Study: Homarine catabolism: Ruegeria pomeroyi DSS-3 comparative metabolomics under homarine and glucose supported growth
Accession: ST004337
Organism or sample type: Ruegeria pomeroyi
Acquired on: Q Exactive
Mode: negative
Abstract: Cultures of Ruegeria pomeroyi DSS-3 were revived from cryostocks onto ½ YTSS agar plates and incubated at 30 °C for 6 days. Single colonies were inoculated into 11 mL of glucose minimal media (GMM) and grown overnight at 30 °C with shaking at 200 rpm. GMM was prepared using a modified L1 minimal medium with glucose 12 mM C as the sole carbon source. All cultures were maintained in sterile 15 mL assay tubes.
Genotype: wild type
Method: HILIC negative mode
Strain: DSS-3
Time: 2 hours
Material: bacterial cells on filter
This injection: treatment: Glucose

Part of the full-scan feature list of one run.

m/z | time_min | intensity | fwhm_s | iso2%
80.0003 | 23.67 | 4.1e4 | 5 | -
61.0167 | 23.69 | 2.8e5 | 9 | -
154.9464 | 23.69 | 7.4e4 | 27 | -
162.0493 | 23.69 | 6.9e4 | 11 | -
148.0618 | 23.69 | 5.9e4 | 5 | -
188.0932 | 23.69 | 5.4e4 | 8 | -
141.0659 | 23.71 | 1.1e5 | 32 | -
271.0948 | 23.71 | 7.0e4 | 10 | -
227.2682 | 23.71 | 7.0e4 | 22 | -
115.0025 | 23.71 | 5.9e4 | 6 | -
276.0739 | 23.71 | 3.7e4 | 6 | -
156.0558 | 23.72 | 8.2e4 | 60 | -
151.0696 | 23.72 | 7.9e4 | 21 | -
95.0256 | 23.72 | 6.9e4 | 10 | -
242.0682 | 23.72 | 5.5e4 | 17 | -
142.0135 | 23.72 | 4.0e4 | 8 | -
82.9597 | 23.74 | 8.1e4 | 21 | -
148.0143 | 23.74 | 7.3e4 | 18 | -
61.1149 | 23.75 | 2.2e5 | 16 | -
158.9078 | 23.75 | 7.0e4 | 10 | -
204.0772 | 23.75 | 6.8e4 | 26 | -
112.0028 | 23.77 | 2.5e5 | 23 | -
122.0712 | 23.77 | 1.2e5 | 15 | -
172.9695 | 23.77 | 1.0e5 | 74 | -
162.0411 | 23.77 | 8.4e4 | 7 | -
61.0084 | 23.77 | 8.1e4 | 16 | -
174.0412 | 23.77 | 7.3e4 | 25 | -
82.0479 | 23.77 | 7.0e4 | 11 | -
229.0727 | 23.77 | 6.1e4 | 19 | -
224.0673 | 23.77 | 5.4e4 | 5 | -
108.0321 | 23.77 | 5.1e4 | 7 | -
115.0137 | 23.78 | 3.2e5 | 20 | -
148.9609 | 23.78 | 2.5e5 | 101 | -
259.0951 | 23.78 | 8.7e4 | 4 | -
117.0292 | 23.78 | 8.0e4 | 25 | -
68.9945 | 23.78 | 7.6e4 | 37 | -
84.9894 | 23.78 | 6.7e4 | 11 | -
251.0785 | 23.78 | 6.5e4 | 13 | -
211.0831 | 23.78 | 5.8e4 | 9 | -
101.9820 | 23.78 | 5.3e4 | 19 | -
141.0489 | 23.78 | 5.2e4 | 9 | -
129.0546 | 23.80 | 1.0e5 | 36 | -
80.0126 | 23.80 | 7.8e4 | 27 | -
63.9994 | 23.81 | 7.1e4 | 12 | -
128.0535 | 23.81 | 4.3e4 | 8 | -
164.0569 | 23.83 | 8.9e4 | 52 | -
175.0253 | 23.85 | 7.0e4 | 23 | -
151.0333 | 23.85 | 6.1e4 | 27 | -
61.0165 | 23.86 | 3.5e5 | 5 | -
117.0293 | 23.86 | 8.6e4 | 9 | -
255.1000 | 23.86 | 8.0e4 | 24 | -
130.0498 | 23.88 | 5.3e4 | 25 | -
61.0358 | 23.89 | 1.3e5 | 34 | -
214.0803 | 23.89 | 9.3e4 | 55 | -
169.0511 | 23.89 | 8.2e4 | 11 | -
137.0710 | 23.89 | 7.3e4 | 22 | -
149.0823 | 23.89 | 6.7e4 | 12 | -
61.0166 | 23.91 | 2.6e5 | 13 | -
154.9588 | 23.91 | 8.0e4 | 7 | -
204.0772 | 23.91 | 7.1e4 | 20 | -
194.0677 | 23.91 | 6.9e4 | 8 | -
61.0260 | 23.91 | 6.1e4 | 8 | -
111.0381 | 23.91 | 5.9e4 | 15 | -
139.0615 | 23.92 | 1.1e5 | 41 | -
246.0995 | 23.92 | 9.8e4 | 44 | -
176.0821 | 23.92 | 9.2e4 | 60 | -
103.0289 | 23.92 | 8.2e4 | 76 | -
258.0996 | 23.92 | 8.0e4 | 7 | -
237.0628 | 23.92 | 8.0e4 | 22 | -
196.0358 | 23.92 | 6.6e4 | 8 | -
250.0945 | 23.92 | 5.9e4 | 21 | -
146.0459 | 23.92 | 5.8e4 | 7 | -
186.0666 | 23.92 | 5.8e4 | 25 | -
164.0820 | 23.94 | 1.3e5 | 37 | -
61.0084 | 23.94 | 9.5e4 | 21 | -
90.0183 | 23.94 | 9.0e4 | 14 | -
107.0602 | 23.94 | 8.2e4 | 11 | -
100.0221 | 23.94 | 7.1e4 | 8 | -
75.0187 | 23.94 | 7.1e4 | 15 | -
243.0997 | 23.94 | 6.8e4 | 7 | -
151.0379 | 23.94 | 6.5e4 | 6 | -
166.0534 | 23.94 | 6.0e4 | 9 | -
196.0622 | 23.94 | 5.6e4 | 11 | -
109.9984 | 23.94 | 5.4e4 | 9 | -
192.0521 | 23.96 | 7.7e4 | 7 | -
155.0647 | 23.96 | 6.9e4 | 13 | -
157.0113 | 23.96 | 6.9e4 | 29 | -
247.0836 | 23.96 | 6.4e4 | 10 | -
84.9894 | 23.96 | 6.1e4 | 9 | -
121.0284 | 23.97 | 1.3e5 | 9 | -
63.9611 | 23.97 | 6.9e4 | 5 | -
117.0197 | 23.99 | 2.1e5 | 50 | -
106.0160 | 23.99 | 1.3e5 | 18 | -
191.0932 | 23.99 | 1.2e5 | 56 | -
183.0516 | 23.99 | 1.1e5 | 15 | -
184.0621 | 23.99 | 1.1e5 | 63 | -
125.0457 | 23.99 | 8.2e4 | 21 | -
186.0512 | 23.99 | 6.9e4 | 22 | -
94.0115 | 23.99 | 6.8e4 | 8 | -
227.0682 | 23.99 | 5.3e4 | 15 | -
195.0881 | 24.00 | 8.0e4 | 10 | -
134.0451 | 24.00 | 6.7e4 | 26 | -
87.0268 | 24.02 | 9.5e4 | 37 | -
183.0668 | 24.04 | 8.9e4 | 22 | -
152.0820 | 24.04 | 8.2e4 | 27 | -
151.0333 | 24.04 | 6.5e4 | 20 | -
84.0271 | 24.05 | 3.3e5 | 33 | -
123.0300 | 24.05 | 2.1e5 | 32 | -
178.0726 | 24.05 | 1.2e5 | 33 | -
234.0994 | 24.05 | 9.0e4 | 30 | -
136.0393 | 24.05 | 8.4e4 | 28 | -
129.0658 | 24.05 | 6.7e4 | 7 | -
139.0332 | 24.05 | 6.5e4 | 7 | -
93.0445 | 24.07 | 1.5e5 | 32 | -
228.0887 | 24.07 | 1.3e5 | 20 | -
61.0268 | 24.07 | 7.7e4 | 7 | -
201.0412 | 24.07 | 6.1e4 | 9 | -
61.0085 | 24.08 | 9.9e4 | 22 | -
145.0397 | 24.08 | 9.6e4 | 26 | -
64.0180 | 24.08 | 9.3e4 | 26 | -
112.0221 | 24.08 | 8.3e4 | 36 | -
196.0358 | 24.08 | 6.7e4 | 11 | -
229.0838 | 24.08 | 5.5e4 | 18 | -
246.0631 | 24.08 | 4.6e4 | 10 | -
215.0570 | 24.10 | 9.7e4 | 62 | -
103.0388 | 24.10 | 7.9e4 | 9 | -
194.0677 | 24.10 | 7.1e4 | 8 | -
255.2328 | 24.10 | 5.0e4 | 9 | -
142.0400 | 24.11 | 1.5e5 | 39 | -
121.0283 | 24.13 | 1.1e5 | 7 | -
167.0647 | 24.13 | 9.2e4 | 20 | -
61.0044 | 24.13 | 6.6e4 | 7 | -
74.0190 | 24.13 | 4.2e4 | 5 | -
158.0351 | 24.14 | 2.2e5 | 74 | -
227.0573 | 24.14 | 8.6e4 | 23 | -
259.0950 | 24.14 | 7.2e4 | 9 | -
278.0893 | 24.14 | 6.9e4 | 12 | -
215.0738 | 24.16 | 7.3e4 | 20 | -
144.0407 | 24.16 | 6.6e4 | 12 | -
190.0808 | 24.16 | 6.5e4 | 8 | -
111.0075 | 24.16 | 5.6e4 | 9 | -
63.9612 | 24.16 | 5.6e4 | 7 | -
202.0615 | 24.16 | 5.5e4 | 6 | -
124.9981 | 24.17 | 9.9e4 | 15 | -
115.0025 | 24.17 | 8.5e4 | 35 | -
208.0834 | 24.17 | 4.9e4 | 14 | -
111.9878 | 24.19 | 6.6e4 | 12 | -
177.0298 | 24.19 | 5.2e4 | 8 | -
151.0697 | 24.21 | 8.2e4 | 33 | -
216.0523 | 24.21 | 8.0e4 | 99 | -
215.0681 | 24.21 | 7.5e4 | 9 | -
194.0678 | 24.21 | 7.4e4 | 7 | -
210.0879 | 24.22 | 5.5e4 | 12 | -
61.0163 | 24.24 | 3.2e5 | 13 | -
90.0184 | 24.24 | 1.3e5 | 17 | -
111.0381 | 24.24 | 6.3e4 | 11 | -
196.0620 | 24.24 | 6.2e4 | 9 | -
123.0665 | 24.24 | 5.7e4 | 9 | -
95.0319 | 24.24 | 5.6e4 | 10 | -
61.0169 | 24.25 | 3.4e5 | 5 | -
147.0554 | 24.25 | 1.3e5 | 49 | -
156.0558 | 24.25 | 8.2e4 | 19 | -
162.0494 | 24.25 | 7.3e4 | 7 | -
63.9994 | 24.25 | 6.8e4 | 5 | -
255.2328 | 24.27 | 7.0e4 | 14 | -
106.0159 | 24.28 | 1.2e5 | 5 | -
126.0549 | 24.28 | 7.3e4 | 8 | -
222.0629 | 24.28 | 5.3e4 | 21 | -
256.0837 | 24.28 | 4.7e4 | 5 | -
186.0414 | 24.30 | 6.0e4 | 19 | -
162.0411 | 24.30 | 6.0e4 | 24 | -
137.0457 | 24.31 | 4.0e5 | 81 | -
88.9868 | 24.31 | 8.9e4 | 5 | -
124.0586 | 24.31 | 8.9e4 | 17 | -
200.0670 | 24.31 | 8.5e4 | 19 | -
250.0946 | 24.31 | 8.3e4 | 6 | -
140.0536 | 24.31 | 7.9e4 | 32 | -
226.0475 | 24.31 | 7.7e4 | 10 | -
115.9978 | 24.31 | 4.3e4 | 8 | -
121.0283 | 24.33 | 1.3e5 | 10 | -
64.0054 | 24.33 | 9.4e4 | 22 | -
213.0733 | 24.33 | 8.1e4 | 11 | -
165.0409 | 24.34 | 3.2e5 | 70 | -
123.0300 | 24.34 | 2.1e5 | 18 | -
90.0183 | 24.34 | 1.9e5 | 17 | -
68.0241 | 24.34 | 7.0e4 | 29 | -
163.0698 | 24.34 | 6.2e4 | 7 | -
79.0164 | 24.34 | 5.6e4 | 5 | -
61.0171 | 24.36 | 3.3e5 | 10 | -
80.0129 | 24.36 | 1.4e5 | 38 | -
75.0187 | 24.36 | 1.1e5 | 29 | -
73.0395 | 24.36 | 6.7e4 | 6 | -
78.9578 | 24.36 | 5.0e4 | 6 | -
106.0160 | 24.38 | 1.3e5 | 9 | -
234.0630 | 24.38 | 6.9e4 | 4 | -
175.0254 | 24.39 | 7.6e4 | 9 | -
229.0727 | 24.39 | 7.0e4 | 21 | -
128.0535 | 24.39 | 6.1e4 | 5 | -
123.3850 | 24.39 | 4.6e4 | 6 | -
116.9274 | 24.41 | 1.0e5 | 5 | -
251.0786 | 24.41 | 7.5e4 | 15 | -
271.0952 | 24.41 | 4.9e4 | 10 | -
128.0454 | 24.42 | 1.7e5 | 63 | -
81.0082 | 24.42 | 1.1e5 | 48 | -
111.9878 | 24.42 | 7.1e4 | 23 | -
68.9969 | 24.42 | 7.0e4 | 14 | -
237.0991 | 24.42 | 5.6e4 | 17 | -
220.0724 | 24.42 | 5.3e4 | 18 | -
96.0191 | 24.44 | 2.8e5 | 70 | -
216.0886 | 24.44 | 1.7e5 | 7 | -
61.0088 | 24.44 | 1.0e5 | 14 | -
141.0489 | 24.44 | 8.1e4 | 38 | -
192.0521 | 24.44 | 7.5e4 | 24 | -
143.0088 | 24.44 | 6.8e4 | 9 | -
71.0126 | 24.45 | 2.6e5 | 44 | -
231.0885 | 24.45 | 8.6e4 | 24 | -
156.0294 | 24.45 | 8.2e4 | 11 | -
145.0398 | 24.45 | 8.1e4 | 6 | -
201.0412 | 24.45 | 7.6e4 | 10 | -
137.0710 | 24.45 | 7.0e4 | 21 | -
169.0511 | 24.45 | 6.8e4 | 9 | -
106.0287 | 24.45 | 6.4e4 | 9 | -
100.0140 | 24.45 | 6.0e4 | 8 | -
158.0715 | 24.45 | 5.5e4 | 13 | -
111.0381 | 24.47 | 9.0e4 | 16 | -
214.0816 | 24.47 | 8.1e4 | 22 | -
140.0536 | 24.47 | 7.3e4 | 33 | -
226.0731 | 24.47 | 7.0e4 | 15 | -
226.0475 | 24.47 | 5.7e4 | 4 | -
154.0500 | 24.47 | 4.8e4 | 6 | -
107.0602 | 24.47 | 4.7e4 | 12 | -
152.0820 | 24.49 | 8.7e4 | 12 | -
160.0144 | 24.49 | 8.1e4 | 8 | -
162.0412 | 24.49 | 6.5e4 | 12 | -
132.0193 | 24.50 | 2.6e5 | 82 | -
79.0289 | 24.50 | 2.4e5 | 79 | -
107.0113 | 24.50 | 9.4e4 | 44 | -
250.0945 | 24.50 | 7.9e4 | 21 | -
146.0457 | 24.50 | 7.1e4 | 33 | -
151.0379 | 24.50 | 6.2e4 | 20 | -
151.0615 | 24.52 | 2.8e5 | 93 | -
115.0501 | 24.52 | 2.7e5 | 81 | -
180.9573 | 24.52 | 7.3e4 | 13 | -
229.0839 | 24.52 | 7.2e4 | 12 | -
116.0341 | 24.54 | 3.4e5 | 51 | -
112.0140 | 24.54 | 2.5e5 | 71 | -
61.0165 | 24.54 | 2.1e5 | 15 | -
236.0787 | 24.54 | 9.8e4 | 52 | -
61.0087 | 24.54 | 8.9e4 | 8 | -
130.0499 | 24.54 | 8.0e4 | 35 | -
157.0113 | 24.54 | 7.4e4 | 15 | -
222.0516 | 24.54 | 7.4e4 | 13 | -
136.9982 | 24.54 | 7.3e4 | 8 | -
258.0997 | 24.54 | 7.2e4 | 11 | -
89.0132 | 24.55 | 2.9e5 | 82 | -
61.0036 | 24.55 | 7.7e4 | 12 | -
96.0317 | 24.57 | 1.7e5 | 73 | -
115.9978 | 24.57 | 7.0e4 | 17 | -
230.1043 | 24.57 | 5.6e4 | 12 | -
134.0465 | 24.57 | 5.5e4 | 8 | -
153.0660 | 24.58 | 1.7e5 | 72 | -
99.0075 | 24.58 | 1.5e5 | 68 | -
121.0283 | 24.58 | 1.3e5 | 6 | -
141.0005 | 24.58 | 6.9e4 | 14 | -
166.0536 | 24.58 | 6.6e4 | 9 | -
194.0678 | 24.58 | 6.2e4 | 9 | -
276.0737 | 24.58 | 5.4e4 | 21 | -
87.0187 | 24.60 | 4.0e5 | 67 | -
99.0268 | 24.60 | 2.4e5 | 51 | -
90.0184 | 24.60 | 1.9e5 | 17 | -
64.0180 | 24.60 | 8.7e4 | 26 | -
176.0821 | 24.60 | 8.0e4 | 22 | -
156.0557 | 24.60 | 7.5e4 | 7 | -
149.0823 | 24.60 | 7.4e4 | 9 | -
278.0894 | 24.60 | 7.0e4 | 17 | -
211.0831 | 24.60 | 7.0e4 | 25 | -
158.0715 | 24.60 | 6.9e4 | 8 | -
151.0696 | 24.60 | 6.9e4 | 28 | -
119.0477 | 24.60 | 6.5e4 | 28 | -
154.0136 | 24.60 | 6.4e4 | 10 | -
290.0900 | 24.60 | 6.2e4 | 9 | -
121.0226 | 24.60 | 5.2e4 | 9 | -
84.0272 | 24.61 | 3.3e5 | 54 | -
251.0785 | 24.61 | 8.4e4 | 8 | -
139.0333 | 24.61 | 6.6e4 | 12 | -
78.9577 | 24.61 | 6.1e4 | 11 | -
152.9826 | 24.61 | 5.5e4 | 13 | -
92.0129 | 24.63 | 1.6e5 | 65 | -
113.0232 | 24.63 | 8.6e4 | 30 | -
267.0735 | 24.63 | 6.9e4 | 17 | -
143.0703 | 24.63 | 5.3e4 | 15 | -
226.0477 | 24.63 | 5.2e4 | 17 | -
84.0442 | 24.64 | 9.9e4 | 73 | -
61.0086 | 24.64 | 9.6e4 | 5 | -
224.0675 | 24.64 | 7.7e4 | 16 | -
152.0535 | 24.64 | 7.5e4 | 10 | -
231.0885 | 24.64 | 6.9e4 | 8 | -
202.0616 | 24.64 | 6.7e4 | 21 | -
126.0549 | 24.64 | 6.2e4 | 9 | -
186.0513 | 24.66 | 1.1e5 | 29 | -
175.0254 | 24.66 | 7.0e4 | 28 | -
188.0459 | 24.67 | 1.4e5 | 36 | -
93.0194 | 24.67 | 8.8e4 | 65 | -
249.0628 | 24.67 | 6.9e4 | 16 | -
156.0295 | 24.67 | 6.9e4 | 8 | -
127.0389 | 24.67 | 5.7e4 | 9 | -
114.0548 | 24.69 | 8.4e4 | 35 | -
115.0218 | 24.69 | 7.9e4 | 15 | -
66.0336 | 24.69 | 6.6e4 | 8 | -
89.0231 | 24.71 | 1.6e5 | 31 | -
262.0947 | 24.71 | 1.0e5 | 15 | -
84.9894 | 24.71 | 7.8e4 | 18 | -
140.0092 | 24.71 | 5.6e4 | 6 | -
185.0562 | 24.72 | 9.0e4 | 72 | -
222.0628 | 24.72 | 7.5e4 | 18 | -
75.0268 | 24.72 | 6.9e4 | 9 | -
116.0341 | 24.74 | 3.4e5 | 9 | -
96.0555 | 24.74 | 2.2e5 | 101 | -
119.0432 | 24.74 | 5.4e4 | 8 | -
152.0093 | 24.74 | 4.2e4 | 6 | -
163.0698 | 24.75 | 7.1e4 | 9 | -
115.0025 | 24.77 | 1.1e5 | 26 | -
64.0054 | 24.77 | 9.8e4 | 16 | -
89.0132 | 24.78 | 2.7e5 | 6 | -
122.0713 | 24.78 | 1.0e5 | 6 | -
67.0006 | 24.78 | 9.1e4 | 49 | -
152.0820 | 24.78 | 8.0e4 | 15 | -
227.0782 | 24.78 | 6.0e4 | 18 | -
118.0498 | 24.78 | 5.7e4 | 14 | -
208.0834 | 24.78 | 4.6e4 | 5 | -
142.0136 | 24.81 | 1.3e5 | 36 | -
111.0076 | 24.81 | 5.5e4 | 6 | -
103.0137 | 24.83 | 1.8e5 | 42 | -
117.0294 | 24.83 | 1.5e5 | 16 | -
164.0568 | 24.83 | 6.4e4 | 5 | -
124.0141 | 24.84 | 3.5e5 | 58 | -
89.0133 | 24.84 | 2.9e5 | 10 | -
61.0164 | 24.84 | 2.7e5 | 8 | -
223.0471 | 24.84 | 6.4e4 | 5 | -
181.0360 | 24.86 | 1.1e5 | 47 | -
109.9984 | 24.87 | 7.7e4 | 18 | -
162.0493 | 24.87 | 5.5e4 | 7 | -
61.0173 | 24.89 | 2.3e5 | 9 | -
111.0439 | 24.89 | 4.4e4 | 6 | -
259.0951 | 24.92 | 7.7e4 | 6 | -
158.0459 | 24.94 | 7.3e4 | 8 | -
